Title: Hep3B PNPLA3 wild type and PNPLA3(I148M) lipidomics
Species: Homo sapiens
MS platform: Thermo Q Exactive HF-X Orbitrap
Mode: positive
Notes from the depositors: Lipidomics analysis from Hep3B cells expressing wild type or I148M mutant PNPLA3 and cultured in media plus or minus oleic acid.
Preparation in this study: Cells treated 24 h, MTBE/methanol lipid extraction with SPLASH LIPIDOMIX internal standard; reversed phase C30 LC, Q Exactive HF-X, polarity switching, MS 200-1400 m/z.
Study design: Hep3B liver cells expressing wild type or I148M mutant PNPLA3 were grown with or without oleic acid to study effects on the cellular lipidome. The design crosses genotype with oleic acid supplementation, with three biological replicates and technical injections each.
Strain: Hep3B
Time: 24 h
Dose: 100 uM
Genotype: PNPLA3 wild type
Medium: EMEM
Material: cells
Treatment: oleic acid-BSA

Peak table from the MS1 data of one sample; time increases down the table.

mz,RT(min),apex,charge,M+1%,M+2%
703.6254,20.08,5.8e6,-,-,-
1006.8414,20.08,3.6e6,-,-,-
729.6584,20.08,2.1e6,-,-,-
482.4047,20.08,1.8e6,-,-,-
992.8597,20.08,1.2e6,-,-,-
725.6870,20.08,1.1e6,-,-,-
665.6543,20.10,4.5e6,-,-,-
971.7459,20.10,3.1e6,1,61,-
1768.5394,20.10,2.9e6,1,68,49
934.0895,20.10,2.7e6,-,-,-
702.6501,20.10,2.3e6,-,-,-
679.5661,20.10,2.2e6,-,-,-
1794.5578,20.10,1.9e6,-,-,-
313.3208,20.10,1.9e6,-,-,-
700.6060,20.10,1.9e6,-,-,-
658.5952,20.10,1.6e6,-,-,-
942.3058,20.10,1.4e6,-,-,-
943.2955,20.10,1.2e6,-,-,-
682.6532,20.11,6.6e6,-,-,-
683.6079,20.11,5.3e6,-,-,-
907.7743,20.11,4.8e6,1,63,-
916.6377,20.11,4.6e6,-,-,-
933.0723,20.11,4.5e6,-,-,-
966.8431,20.11,4.0e6,1,66,-
917.6282,20.11,2.9e6,-,-,-
965.8289,20.11,2.6e6,-,-,-
1836.5277,20.11,2.5e6,1,165,67
713.6561,20.11,1.6e6,-,-,-
1036.9274,20.11,1.0e6,-,-,-
1007.8447,20.13,2.4e6,-,-,-
231.1957,20.13,2.2e6,-,-,-
231.2025,20.13,1.9e6,-,-,-
940.8278,20.13,1.8e6,1,88,-
231.4466,20.13,1.6e6,-,-,-
663.6385,20.13,1.2e6,-,-,-
1779.5385,20.14,7.1e6,1,119,-
1883.5953,20.14,2.7e6,1,174,79
1811.5115,20.14,2.5e6,-,-,-
237.7000,20.14,9.5e5,-,-,-
651.5341,20.16,5.2e6,1,46,-
599.5024,20.16,3.4e6,1,56,-
933.7883,20.16,2.0e6,1,74,-
224.6981,20.16,1.3e6,-,-,-
881.7532,20.19,4.0e6,-,-,-
904.7949,20.20,7.2e6,1,42,-
875.8661,20.20,6.9e6,-,-,-
1711.4815,20.20,4.5e6,1,59,-
895.7146,20.20,3.4e6,-,-,-
218.9433,20.20,2.0e6,-,-,-
867.2688,20.22,7.2e6,-,-,-
883.4146,20.22,4.5e6,-,-,-
842.5764,20.22,4.0e6,-,-,-
212.1882,20.22,3.0e6,-,-,-
874.3156,20.22,2.8e6,-,-,-
212.4445,20.22,2.5e6,-,-,-
882.4007,20.23,6.7e6,-,-,-
856.0481,20.23,5.9e6,1,75,-
212.1939,20.23,2.8e6,-,-,-
215.4055,20.23,2.1e6,-,-,-
868.2592,20.25,4.2e6,-,-,-
218.6920,20.25,3.1e6,-,-,-
815.8982,20.25,2.7e6,-,-,-
218.9485,20.25,2.3e6,-,-,-
827.7098,20.26,4.9e6,-,-,-
218.6981,20.26,2.9e6,-,-,-
212.4394,20.26,2.4e6,-,-,-
849.6768,20.28,7.0e6,-,-,-
1685.4595,20.28,4.6e6,-,-,-
857.7582,20.28,3.9e6,-,-,-
869.6982,20.29,3.2e6,-,-,-
1781.5523,20.29,3.2e6,-,-,-
225.1961,20.29,2.0e6,-,-,-
908.7582,20.31,2.6e6,-,-,-
225.2017,20.31,1.8e6,-,-,-
887.7897,20.32,5.5e6,-,-,-
1737.4975,20.32,4.1e6,-,-,-
1808.5731,20.32,3.2e6,-,-,-
916.8321,20.32,2.5e6,-,-,-
854.7267,20.34,6.8e6,1,40,-
931.8136,20.34,3.7e6,-,-,-
828.7119,20.34,3.2e6,-,-,-
883.7739,20.34,3.0e6,-,-,-
860.7682,20.34,2.9e6,1,65,-
719.6474,20.34,1.8e6,-,-,-
1667.5067,20.35,2.9e6,1,101,76
1693.5192,20.37,4.8e6,1,101,78
895.7147,20.37,3.1e6,1,89,-
1475.0665,20.37,1.4e6,1,90,-
225.4468,20.37,1.1e6,-,-,-
313.3206,20.38,1.7e6,-,-,-
932.8198,20.38,1.6e6,-,-,-
704.6271,20.38,1.6e6,-,-,-
526.4310,20.38,1.6e6,-,-,-
1835.5966,20.40,5.9e6,1,92,65
982.8397,20.40,5.1e6,-,-,-
947.7433,20.40,3.5e6,-,-,-
909.7854,20.40,3.4e6,1,80,-
657.5919,20.40,3.3e6,-,-,-
1815.5421,20.40,1.8e6,-,-,-
658.5092,20.40,1.5e6,-,-,-
